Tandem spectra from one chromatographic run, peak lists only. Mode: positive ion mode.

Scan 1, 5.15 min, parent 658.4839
peak_mz	Int.
115.076	10.9
117.090	100.0
175.133	67.0
176.088	13.9
232.890	10.2
233.107	13.9
233.172	15.6
234.103	10.9
291.223	13.6
329.030	11.6
349.257	25.5
401.329	11.6
407.292	11.6
434.677	15.3
586.208	13.9
626.317	10.5
655.696	17.7
658.479	10.9

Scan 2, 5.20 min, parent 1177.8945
peak_mz	Int.
357.282	100.0
358.286	25.0
375.293	9.9
785.598	34.9
786.602	18.2
787.606	4.5

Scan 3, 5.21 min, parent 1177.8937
peak_mz	Int.
357.282	100.0
358.286	27.1
359.290	4.7
375.293	9.0
785.596	29.7
786.600	16.8
787.602	4.1

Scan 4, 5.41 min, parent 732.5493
peak_mz	Int.
117.092	28.5
175.124	15.4
176.137	17.3
184.072	25.7
230.018	15.4
249.127	14.0
301.072	20.6
414.190	14.5
416.768	15.4
424.151	13.1
438.050	15.4
458.988	13.5
541.407	21.5
611.579	15.4
615.069	13.5
715.521	28.0
718.528	14.5
732.552	100.0

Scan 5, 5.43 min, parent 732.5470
peak_mz	Int.
117.092	29.0
175.138	21.4
184.071	17.9
251.186	13.4
263.041	11.1
292.221	18.3
397.230	11.1
413.970	10.7
451.112	11.5
492.237	10.7
535.387	10.7
546.196	12.6
617.722	13.0
632.665	11.8
679.461	11.5
715.557	38.9
720.552	12.2
732.548	100.0

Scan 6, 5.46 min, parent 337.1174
peak_mz	Int.
80.949	100.0
87.044	56.1
124.042	85.4
140.070	61.0
161.002	78.1
165.079	51.2
175.108	56.1
185.047	70.7
189.070	58.5
249.098	56.1
261.026	51.2
267.750	56.1
287.138	48.8
298.161	48.8
301.211	58.5
303.290	68.3
329.726	65.9
335.225	48.8

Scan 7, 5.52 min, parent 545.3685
peak_mz	Int.
101.072	7.8
136.928	7.8
162.114	15.7
171.907	9.8
175.149	8.2
203.068	8.8
208.933	9.8
218.179	7.8
239.067	8.8
306.153	8.8
329.948	9.1
337.109	9.5
355.173	15.7
399.107	9.8
408.379	8.8
422.245	8.2
443.027	9.1
545.371	100.0

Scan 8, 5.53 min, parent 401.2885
peak_mz	Int.
109.102	5.0
163.111	6.5
222.035	6.5
237.187	6.3
239.239	5.9
242.202	5.7
324.108	8.7
337.250	5.2
349.288	6.5
369.027	7.4
381.021	7.4
381.311	5.4
383.332	16.8
385.301	10.9
399.075	6.3
399.219	5.2
399.322	8.7
401.291	100.0

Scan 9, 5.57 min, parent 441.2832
peak_mz	Int.
98.922	8.5
118.002	8.5
123.077	7.9
155.015	10.9
175.079	7.9
216.064	10.6
261.231	10.3
268.270	10.3
270.063	8.8
283.180	8.2
299.261	100.0
300.264	29.7
303.038	8.2
336.246	8.2
421.401	11.5
422.265	10.0
423.331	11.8
424.355	7.9

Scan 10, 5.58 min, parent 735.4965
peak_mz	Int.
127.036	7.4
139.064	13.2
173.119	8.3
217.054	8.0
280.176	8.0
352.116	7.7
380.186	13.5
383.140	7.4
409.245	7.7
420.220	7.1
425.083	7.7
548.998	12.3
622.251	8.6
648.543	8.3
678.822	7.4
689.509	7.4
733.428	10.4
735.493	100.0

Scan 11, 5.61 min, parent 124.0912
peak_mz	Int.
80.053	70.3
84.046	74.1
107.061	100.0

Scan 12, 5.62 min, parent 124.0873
peak_mz	Int.
96.066	1.8
124.088	100.0

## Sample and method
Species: Homo sapiens
Instrument: impact
Method: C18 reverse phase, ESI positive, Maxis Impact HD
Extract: ethanol-water (9:1)
Material: feces
Clinical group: healthy
Time: day 24
Data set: Malawi Legume Study
Keywords: Stool, metabolomics
Repository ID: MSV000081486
